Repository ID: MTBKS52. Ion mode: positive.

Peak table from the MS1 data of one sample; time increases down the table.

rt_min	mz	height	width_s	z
13.51	100.013	1.6e1	10	-
13.51	391.293	5.1e0	4	-
13.52	580.593	4.1e0	3	-
13.53	101.512	1.2e1	5	-
13.53	103.968	6.1e0	5	-
13.53	537.214	5.1e0	4	-
13.54	243.890	3.7e1	10	1
13.54	312.266	2.1e1	4	-
13.54	113.524	7.1e0	3	-
13.54	541.200	7.1e0	5	-
13.55	125.980	7.1e0	6	-
13.55	217.098	4.1e0	6	-
13.56	287.909	5.1e0	5	-
13.56	108.962	4.1e0	6	-
13.56	140.999	3.4e1	19	-
13.56	438.388	6.1e0	4	-
13.56	425.232	5.1e0	3	-
13.57	539.185	1.6e1	4	-
13.57	101.012	1.3e1	7	-
13.57	140.961	1.2e1	9	-
13.57	101.970	5.4e0	14	-
13.58	465.267	2.6e1	6	-
13.58	256.918	1.1e1	6	-
13.59	186.983	2.4e1	8	-
13.60	140.996	3.8e1	4	-
13.60	115.970	2.0e1	4	-
13.60	270.100	1.1e1	4	-
13.60	314.911	5.1e0	5	-
13.61	141.960	2.9e1	7	-
13.61	224.000	2.0e1	3	-
13.61	110.977	4.7e0	6	-
13.62	115.967	2.7e1	4	-
13.62	102.101	7.1e0	5	-
13.62	182.190	6.1e0	5	-
13.64	716.539	5.1e0	4	-
13.65	245.884	2.1e1	5	-
13.65	158.964	1.3e1	4	-
13.66	113.018	3.0e1	23	-
13.67	141.985	3.5e1	8	-
13.67	101.510	1.6e1	5	-
13.67	270.097	9.1e0	8	-
13.69	505.263	1.7e1	7	-
13.69	128.954	1.0e1	5	-
13.70	145.960	2.2e1	9	-
13.70	447.250	2.1e1	5	-
13.70	102.136	9.1e0	3	-
13.70	108.026	4.1e0	4	-
13.71	140.999	4.1e1	26	-
13.71	154.969	1.3e1	3	-
13.72	137.970	9.1e0	7	-
13.72	658.523	6.1e0	6	-
13.72	182.971	3.7e1	9	-
13.72	225.001	8.1e0	4	-
13.72	169.979	4.1e0	5	-
13.73	113.514	4.1e0	5	-
13.74	140.963	1.2e1	5	-
13.74	153.960	8.8e0	3	-
13.75	101.075	1.8e1	11	-
13.75	156.993	9.1e0	10	-
13.76	113.020	3.3e1	13	-
13.78	663.457	7.1e0	6	-
13.78	243.893	3.8e1	10	-
13.78	465.270	2.4e1	5	-
13.78	159.973	4.1e0	3	-
13.79	114.016	1.0e1	6	-
13.79	149.027	9.1e0	3	-
13.80	144.987	1.4e1	6	-
13.81	181.981	4.1e0	8	-
13.82	142.995	2.5e1	4	-
13.82	101.509	1.5e1	4	-
13.83	165.994	1.9e1	3	-
13.83	100.963	7.3e0	9	-
13.83	804.590	6.1e0	3	-
13.83	113.526	4.1e0	5	-
13.83	483.279	4.1e0	5	-
13.84	182.968	3.5e1	10	-
13.84	751.518	9.1e0	6	-
13.85	834.627	6.1e0	4	-
13.85	163.990	4.0e0	4	-
13.86	284.917	2.2e1	17	-
13.86	102.095	1.1e1	4	-
13.88	128.952	5.1e0	4	-
13.88	285.907	5.1e0	5	-
13.89	223.997	2.0e1	4	-
13.90	244.886	9.1e0	3	-
13.90	703.540	8.1e0	4	-
13.90	111.974	7.5e0	3	-
13.91	102.131	9.1e0	4	-
13.91	575.410	6.1e0	6	-
13.92	417.254	1.3e1	5	-
13.93	165.994	2.0e1	7	-
13.93	261.902	4.1e0	4	-
13.94	186.981	3.0e1	5	-
13.94	110.023	2.6e1	12	-
13.94	145.959	2.5e1	8	-
13.94	114.020	1.0e1	2	-
13.95	117.964	1.2e1	5	-
13.95	466.434	8.1e0	3	-
13.96	125.977	1.3e1	3	-
13.97	186.986	3.6e1	16	-
13.97	223.992	2.2e1	4	-
13.98	113.966	1.8e1	15	-
13.98	158.963	1.1e1	5	-
13.98	128.960	6.1e0	5	-
13.99	115.968	3.4e1	19	-
13.99	245.884	2.4e1	8	-
13.99	156.993	1.1e1	10	-
13.99	155.005	6.6e0	3	-
14.00	142.993	2.2e1	19	-
14.00	313.909	1.6e1	4	-
14.00	101.012	1.1e1	10	-
14.00	337.277	7.1e0	6	-
14.00	100.964	7.1e0	6	-
14.00	102.508	5.1e0	5	-
14.00	107.069	4.1e0	5	-
14.00	111.979	1.0e1	5	-
14.01	113.019	3.5e1	9	-
14.01	101.014	8.7e0	4	-
14.01	109.523	5.1e0	3	-
14.02	114.019	1.1e1	3	-
14.02	258.904	8.7e0	5	-
14.02	642.522	7.1e0	7	-
14.02	167.990	6.1e0	8	-
14.02	512.511	4.1e0	4	-
14.03	101.507	1.0e1	4	-
14.03	101.968	8.1e0	4	-
14.04	186.985	3.4e1	9	-
14.04	790.601	1.1e1	3	-
14.04	102.133	9.5e0	5	-
14.04	147.958	6.7e0	4	-
14.05	182.968	3.4e1	4	-
14.05	100.018	1.7e1	5	-
14.05	125.976	1.1e1	5	-
14.05	531.383	8.1e0	4	-
14.05	791.579	4.6e0	5	-
14.06	112.520	3.4e1	25	-
14.06	223.998	2.5e1	3	-
14.07	117.967	9.1e0	5	-
14.08	113.968	2.1e1	8	-
14.08	147.955	6.1e0	3	-
14.09	570.470	1.9e1	6	-
14.10	110.020	1.9e1	2	-
14.10	352.328	1.4e1	7	-
14.10	101.074	2.2e1	11	-
14.10	101.010	1.1e1	5	-
14.10	113.518	7.1e0	5	-
14.11	140.956	9.1e0	6	-
14.12	114.020	1.1e1	6	-
14.12	452.415	1.0e1	3	-
14.12	580.587	7.1e0	3	-
14.12	182.190	7.1e0	4	-
14.13	141.003	4.2e1	3	-
14.13	141.989	3.2e1	3	-
14.13	112.523	2.9e1	7	-
14.13	553.565	4.1e0	3	-
14.14	102.129	9.1e0	4	-
14.15	115.970	2.8e1	18	-
14.15	137.969	9.1e0	4	-
14.15	553.416	5.1e0	7	-
14.16	505.253	1.4e1	5	-
14.16	101.511	1.3e1	4	-
14.16	101.014	1.0e1	3	-
14.16	145.962	2.2e1	5	-
14.16	101.074	2.1e1	6	-
14.16	256.921	1.6e1	3	-
14.17	182.970	3.7e1	6	-
14.17	541.183	1.1e1	4	-
14.18	100.013	2.0e1	13	-
14.18	146.995	6.1e0	4	-
14.19	244.889	1.3e1	4	-
14.19	102.132	1.0e1	3	-
14.19	102.091	7.1e0	7	-
14.19	182.193	6.1e0	3	-
14.20	570.462	1.8e1	6	-
14.21	707.522	8.1e0	5	-
14.21	594.612	9.1e0	5	-
14.21	492.449	8.6e0	3	-
14.22	101.013	8.9e0	3	-
14.22	487.353	8.1e0	5	-
14.22	270.598	5.1e0	3	-
14.23	284.919	2.5e1	4	-
14.23	311.266	2.3e1	8	-
14.23	143.001	1.5e1	5	-
14.24	186.985	2.8e1	5	-
14.24	539.200	2.5e1	4	-
14.24	245.884	2.4e1	4	-
14.24	562.546	9.1e0	2	-
14.26	313.910	1.1e1	7	-
14.26	110.971	5.1e0	4	-
14.27	102.128	9.1e0	6	-
14.27	554.457	6.8e0	3	-
14.27	702.535	5.1e0	6	-
14.27	130.975	7.1e0	4	-
14.28	141.962	2.7e1	6	-
14.28	606.601	7.1e0	4	-
14.28	508.497	6.1e0	6	-
14.29	256.925	1.6e1	5	-
14.29	137.968	7.1e0	5	-
14.29	648.645	6.1e0	6	-
14.30	729.552	4.1e0	3	-
